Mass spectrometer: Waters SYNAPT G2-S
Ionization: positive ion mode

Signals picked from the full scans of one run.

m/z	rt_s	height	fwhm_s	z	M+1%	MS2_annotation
240.230	587	1.2e3	12	-	-
343.292	588	6.0e2	5	-	-
570.922	597	5.8e3	10	-	-
573.922	598	1.3e3	8	-	-
574.916	598	9.8e2	9	-	-
572.920	598	5.0e3	10	-	-
316.926	598	9.2e2	4	-	-
276.988	599	6.0e2	2	-	-
113.963	600	5.2e2	4	-	-
88.021	600	1.1e3	5	-	-
276.986	600	9.1e2	3	-	-
571.924	601	1.6e3	9	-	-
400.228	602	9.3e2	4	-	-
137.986	608	5.0e2	3	-	-
279.090	609	5.1e2	3	-	-
113.963	610	6.0e2	9	-	-
288.286	619	1.2e3	3	-	-
137.987	621	4.8e2	3	-	-
244.261	624	1.1e3	2	-	-
279.090	627	5.7e2	4	-	-
113.963	628	5.9e2	5	-	-
246.095	630	5.0e2	2	-	-
113.964	632	5.7e2	2	-	-
570.922	636	1.3e3	5	1	29
572.921	637	9.8e2	5	-	-
279.090	637	4.8e2	2	-	-
279.090	644	5.7e2	1	-	-
230.246	649	1.5e3	5	1	13
288.286	650	1.3e3	3	1	15
137.986	652	4.9e2	5	-	-
603.314	653	5.9e2	2	1	30
603.313	655	5.8e2	4	1	23
244.261	656	1.7e3	4	-	-
279.090	658	4.9e2	2	-	-
603.312	661	4.9e2	4	-	-
96.960	661	9.2e2	10	-	-
284.291	661	8.3e2	3	-	-
603.316	663	5.2e2	3	-	-
304.281	664	1.2e3	3	1	15
402.242	667	5.4e2	2	-	-
113.963	668	6.1e2	2	-	-
125.985	668	5.8e2	1	-	-
137.986	669	4.7e2	3	-	-
603.315	670	5.9e2	1	-	-
98.961	671	5.4e2	10	-	-
139.986	683	5.4e2	2	1	15
279.090	685	5.5e2	6	-	-
98.961	688	5.5e2	3	-	-
137.987	688	4.8e2	3	-	-
603.314	695	7.1e2	3	-	-
411.015	698	4.8e2	1	-	-
98.961	699	5.4e2	9	-	-
298.917	705	3.2e3	4	1	15
137.987	706	5.2e2	2	-	-
139.987	711	4.8e2	1	-	-
284.291	711	1.1e3	14	-	-
227.061	712	1.1e3	5	-	-
487.018	716	5.6e2	3	-	-
88.021	716	1.9e3	7	-	-
279.091	716	5.0e2	2	-	-
212.054	717	1.4e3	5	1	15
485.021	717	7.1e2	5	1	33
273.975	717	5.0e2	7	-	-
98.961	721	5.3e2	1	-	-
258.240	723	1.2e3	3	-	-
415.206	725	5.5e3	4	1	25
119.085	725	2.1e3	5	1	12
284.289	725	9.5e2	1	1	14
437.187	725	7.4e2	3	1	23
453.161	725	6.6e2	4	1	27
113.963	727	5.1e2	9	-	-
137.986	730	5.3e2	3	-	-
329.313	730	7.1e2	6	-	-
125.985	730	5.3e2	1	-	-
139.987	731	4.7e2	1	-	-
300.989	732	5.2e2	2	-	-
603.316	737	6.2e2	9	-	-
279.091	743	4.8e2	2	-	-
603.313	745	6.0e2	3	-	-
113.963	746	4.9e2	1	-	-
98.961	750	7.8e2	1	-	-
603.318	751	6.0e2	1	-	-
279.089	752	4.9e2	3	-	-
137.986	754	5.1e2	8	-	-
371.323	757	6.0e2	3	1	29
268.260	757	8.3e2	3	1	28
603.318	757	5.7e2	2	-	-
98.961	758	6.0e2	2	-	-
145.100	761	5.2e2	2	-	-
286.271	761	2.2e3	4	1	24
161.131	764	9.7e2	12	-	-
202.165	764	6.3e2	7	-	-
139.987	764	6.2e2	1	-	-
334.089	764	6.3e2	4	-	-
284.291	765	6.9e2	3	-	-
96.960	767	9.1e2	7	-	-
201.162	767	2.5e3	20	-	-
237.182	769	6.0e2	6	-	-
137.986	770	4.8e2	2	-	-
603.314	770	5.0e2	12	-	-
300.988	770	1.8e3	7	1	21
337.101	771	1.1e3	4	-	-
145.100	771	6.2e2	7	-	-
149.058	772	1.1e3	5	-	-
260.167	772	5.3e2	2	-	-
219.172	772	9.5e2	9	-	-
259.164	772	2.2e3	18	-	-
159.115	773	6.0e2	9	-	-
603.318	773	5.0e2	1	-	-
229.083	774	5.3e2	3	-	-
272.292	776	5.0e2	3	1	27
354.281	776	4.9e2	1	-	-
229.083	777	5.2e2	9	-	-
332.961	781	5.1e2	5	-	-
603.321	781	5.6e2	2	-	-
299.031	781	7.8e2	2	-	-
132.047	782	5.1e2	4	-	-
279.090	782	5.9e2	1	-	-
96.960	785	9.3e2	1	-	-
603.314	787	6.0e2	3	-	-
98.960	794	7.8e2	6	-	-
279.090	797	6.3e2	3	-	-
258.276	800	1.5e3	5	-	-
372.306	800	1.3e3	2	1	30
305.299	800	9.9e2	5	1	10
304.296	801	4.2e3	4	-	-
272.291	805	5.2e2	4	-	-
603.315	807	6.5e2	6	-	-
98.961	809	6.8e2	8	-	-
284.028	818	1.6e3	6	1	21
139.987	820	5.8e2	3	-	-
603.313	824	6.0e2	4	-	-
411.016	834	4.8e2	1	-	-
98.961	835	6.8e2	5	-	-
603.314	837	6.2e2	6	-	-
177.162	840	9.7e2	5	-	-
277.174	841	8.1e2	5	-	-
279.090	845	4.8e2	3	-	-
98.961	847	6.5e2	8	-	-
279.090	851	5.6e2	2	-	-
603.314	856	5.5e2	12	-	-
139.987	865	5.2e2	2	-	-
96.960	866	7.2e2	6	-	-
279.090	867	4.9e2	2	-	-
98.961	871	6.5e2	4	-	-
315.998	873	4.7e2	2	-	-
332.327	874	1.4e3	6	1	37
297.185	876	6.8e2	4	1	25
269.017	878	1.5e3	7	-	-
279.090	879	5.0e2	2	-	-
327.074	880	2.7e3	5	-	-
818.352	884	5.6e2	3	-	-
125.985	886	5.2e2	3	-	-
98.961	887	6.5e2	9	-	-
327.077	889	5.9e2	1	-	-
279.091	889	4.7e2	3	-	-
327.073	890	5.3e2	4	-	-
279.088	892	5.3e2	5	-	-
332.329	895	5.6e2	2	-	-
332.327	900	6.0e3	4	1	27
235.167	900	7.4e2	2	-	-
279.090	906	5.2e2	5	-	-
314.338	910	4.8e2	3	-	-
84.959	915	6.4e2	7	-	-
597.328	917	8.7e2	1	-	-
98.961	919	7.3e2	2	-	-
139.987	920	6.8e2	3	-	-
541.263	921	6.6e2	2	1	30
402.353	927	4.8e3	4	1	23
283.259	927	6.0e2	3	-	-
403.356	929	6.7e2	1	-	-
334.334	931	3.1e3	3	-	-
240.266	932	2.2e3	3	1	19
332.327	932	1.4e5	4	1	21
96.960	933	5.4e2	16	-	-
400.336	934	1.3e3	3	1	25
541.263	935	6.9e2	13	-	-
279.090	935	5.3e2	2	-	-
434.299	942	7.4e2	3	1	37
541.267	942	5.1e2	2	-	-
284.328	943	4.1e3	4	1	19
98.961	944	5.1e2	1	-	-
325.207	944	5.0e2	2	-	-
541.268	945	5.9e2	3	-	-
598.329	946	4.8e2	2	-	-
163.074	948	6.2e2	4	-	-
365.131	949	1.1e3	11	1	29
105.033	949	5.8e2	3	-	-
84.959	950	8.0e2	6	-	-
372.342	953	8.9e2	3	1	39
306.095	953	8.1e2	5	1	25
365.128	953	5.0e2	3	-	-
163.073	961	6.8e2	6	-	-
279.090	961	5.5e2	5	1	18
105.032	962	5.8e2	2	-	-
565.345	964	5.5e2	4	2	85
96.960	966	6.5e2	3	-	-
543.331	967	5.7e2	3	1	27
598.328	967	4.9e2	14	-	-
541.261	967	4.8e2	2	-	-
428.372	968	5.1e2	1	-	-
299.157	971	5.4e2	2	-	-
227.125	971	7.5e2	4	-	-
609.873	973	5.5e2	2	-	-
299.158	974	1.2e3	2	-	-
428.367	974	8.0e2	4	1	45
609.371	974	5.4e2	4	-	-
399.245	974	5.2e3	5	1	20
532.376	974	9.5e2	4	-	-
421.228	974	7.2e2	4	-	-
383.274	974	1.5e3	5	-	-
400.299	974	7.9e2	4	-	-
444.326	975	1.7e3	4	-	-
405.255	975	5.6e2	3	-	-
488.351	975	1.3e3	6	-	-
271.150	975	9.0e2	5	-	-
587.356	975	6.4e2	3	-	-
427.300	976	8.8e2	5	1	39
523.252	976	7.0e2	8	-	-
587.361	976	6.0e2	1	2	90
445.329	976	5.8e2	1	-	-
565.845	980	7.8e2	3	1	18
543.834	980	6.7e2	5	-	-
565.345	980	8.7e2	5	2	74
521.318	980	6.3e2	4	-	-
598.326	981	5.4e2	9	-	-
543.333	981	1.2e3	5	1	29
543.837	982	6.2e2	2	-	-
521.320	983	9.4e2	5	2	70
279.091	985	5.5e2	1	-	-
499.307	985	8.4e2	5	-	-
91.054	985	4.8e2	6	-	-
149.022	986	1.5e3	5	1	10
499.810	986	6.6e2	3	2	39
351.095	987	7.2e2	5	-	-
336.125	987	4.7e2	2	-	-
936.552	988	5.1e2	2	1	36
301.991	988	7.2e3	6	-	-
335.121	988	2.3e3	4	-	-
598.327	988	4.8e2	5	-	-
300.989	989	4.7e4	6	-	-
302.985	989	5.1e3	6	1	17
936.557	989	6.1e2	3	1	39
662.889	991	5.3e2	4	-	-
326.374	991	3.9e3	4	1	30
310.307	993	1.9e3	10	-	-
98.960	993	8.6e2	4	-	-
279.090	995	4.7e2	4	-	-
333.331	996	4.8e2	2	-	-
360.358	996	8.7e2	4	1	36
484.246	996	7.4e2	3	1	30
395.201	996	8.9e2	4	1	31
98.961	999	4.8e2	2	-	-
279.089	1000	4.9e2	5	-	-
598.327	1000	5.5e2	5	-	-
301.137	1001	8.0e2	4	-	-
149.023	1001	4.9e2	1	-	-
96.961	1003	5.5e2	1	-	-
597.325	1007	1.7e3	12	-	-
388.134	1007	5.9e2	4	-	-
139.987	1011	6.0e2	2	-	-
149.022	1011	5.8e2	1	-	-
301.138	1011	7.3e2	4	-	-
310.308	1014	5.0e2	6	-	-
171.148	1017	4.9e2	3	-	-
360.358	1020	1.4e3	3	1	28
98.961	1023	7.5e2	10	-	-
279.091	1030	4.7e2	3	1	16
607.343	1035	4.8e2	1	-	-
597.325	1039	1.3e3	4	1	31
98.961	1041	6.2e2	3	-	-
658.463	1042	5.7e2	5	-	-
333.331	1046	4.8e2	4	-	-
614.439	1047	7.1e2	6	1	43
598.328	1047	5.9e2	3	-	-
570.412	1048	5.8e2	2	-	-
311.290	1051	6.2e2	3	-	-
430.384	1051	4.3e3	4	-	-
570.412	1051	9.0e2	1	1	23
228.230	1051	7.4e2	5	-	-
431.387	1052	1.0e3	5	-	-
526.385	1052	5.9e2	2	-	-
526.390	1053	5.5e2	5	1	40
360.358	1053	4.8e3	4	1	28
98.961	1053	6.9e2	13	-	-
227.199	1057	5.6e2	6	-	-
98.961	1057	7.1e2	29	-	-
430.384	1065	5.0e2	7	-	-
580.322	1067	6.6e2	2	-	-
84.959	1068	6.9e2	3	-	-
312.358	1071	2.6e3	5	1	17
601.293	1074	6.9e2	7	-	-
269.224	1075	4.9e2	4	-	-
400.373	1076	9.8e2	4	-	-
581.318	1078	8.4e2	2	-	-
581.313	1080	9.3e2	3	-	-
332.960	1081	5.3e2	6	-	-
133.928	1084	5.1e2	1	-	-
312.358	1084	5.0e2	3	-	-
279.089	1084	5.0e2	7	-	-
602.297	1086	6.8e2	5	-	-
327.225	1086	2.1e3	12	1	22
287.233	1091	1.9e3	12	-	-
305.243	1092	5.9e2	4	-	-
617.274	1092	5.5e2	1	-	-
343.199	1092	5.3e2	12	1	22
269.223	1093	1.4e3	12	-	-
580.318	1095	6.3e3	44	1	29
323.078	1096	6.5e2	3	1	15
579.314	1096	2.0e4	45	-	-	C34H44FN2O5+
601.296	1096	2.7e3	19	1	33
98.961	1097	7.1e2	10	-	-
324.286	1097	8.4e2	5	-	-
84.959	1097	5.5e2	2	-	-
397.008	1098	5.5e2	3	-	-
593.130	1100	6.9e2	4	-	-
575.094	1102	5.9e3	4	1	32
279.091	1102	5.4e2	1	-	-
592.120	1102	3.2e3	5	1	27
597.075	1103	6.7e2	1	-	-
402.150	1106	1.3e3	4	1	22
98.961	1107	7.4e2	4	-	-
581.311	1108	1.3e3	2	-	-
617.258	1108	5.4e2	1	-	-
576.100	1108	5.7e2	1	-	-
279.090	1110	5.7e2	8	-	-
582.317	1115	5.3e2	3	-	-
341.089	1115	2.2e3	27	-	-
617.266	1115	1.0e3	7	-	-
496.193	1115	5.0e2	6	-	-
309.200	1116	7.2e2	6	-	-
617.258	1116	4.9e2	1	-	-
84.959	1116	5.7e2	5	-	-
117.069	1118	6.5e2	2	-	-
582.313	1118	5.4e2	2	-	-
139.986	1119	8.1e2	10	-	-
617.276	1120	6.4e2	4	-	-
602.301	1121	6.2e2	1	1	48
397.007	1121	5.4e2	1	-	-
98.961	1123	1.1e3	13	-	-
602.296	1123	6.8e2	2	-	-
617.259	1125	5.8e2	4	-	-
581.322	1127	5.4e2	1	-	-
457.271	1130	5.5e2	1	1	30
617.261	1131	5.0e2	3	-	-
617.271	1133	4.9e2	2	-	-
581.323	1135	7.2e2	3	-	-
457.272	1136	5.8e2	1	-	-
279.090	1136	6.6e2	3	-	-
600.461	1141	6.4e2	5	-	-
601.296	1141	8.1e2	10	1	50
556.435	1143	6.5e2	5	-	-
556.430	1145	5.7e2	2	-	-
98.961	1147	7.9e2	6	-	-
512.408	1147	6.9e2	3	-	-
597.332	1148	4.9e2	2	-	-
468.383	1150	7.5e2	6	-	-
407.332	1152	9.4e2	4	-	-
297.237	1152	5.5e2	5	-	-
363.306	1154	1.6e3	5	1	28
424.358	1154	7.0e2	4	-	-
319.280	1155	7.0e2	5	-	-
341.261	1155	5.5e2	4	-	-
388.389	1157	2.6e3	4	1	30
601.295	1159	5.8e2	3	-	-
345.235	1162	9.4e2	3	-	-
245.224	1162	5.2e2	3	-	-
305.243	1162	1.1e3	5	1	22
569.294	1168	8.3e2	4	-	-
297.238	1169	7.0e2	2	1	12
269.096	1172	1.3e4	6	1	18
241.065	1172	7.1e2	3	-	-
241.066	1175	5.7e2	2	-	-
580.319	1176	5.8e2	4	-	-
667.553	1176	8.2e2	8	1	47
340.389	1177	5.1e2	2	-	-
98.961	1182	7.6e2	10	-	-
251.044	1182	1.1e3	5	-	-
525.366	1185	4.8e2	7	-	-
569.295	1186	7.6e2	4	-	-
568.468	1189	4.9e2	2	-	-
611.339	1189	7.8e2	6	-	-
569.294	1190	6.1e2	7	-	-
279.090	1192	5.0e2	2	-	-
568.472	1192	5.6e2	8	-	-
579.321	1196	6.5e2	2	-	-
568.466	1197	5.0e2	1	-	-
100.956	1199	5.1e2	1	-	-
270.102	1201	4.7e2	1	-	-
524.444	1201	9.3e2	3	-	-
611.339	1205	1.2e3	7	1	52
98.961	1209	1.0e3	18	-	-
311.252	1209	7.0e2	12	-	-
139.987	1209	8.6e2	10	-	-
415.330	1209	7.2e2	6	1	29
355.279	1209	5.0e2	4	1	33
579.315	1209	8.1e2	9	1	34
306.212	1210	4.8e2	1	-	-
270.101	1211	5.5e2	7	-	-
693.566	1212	4.8e2	9	-	-
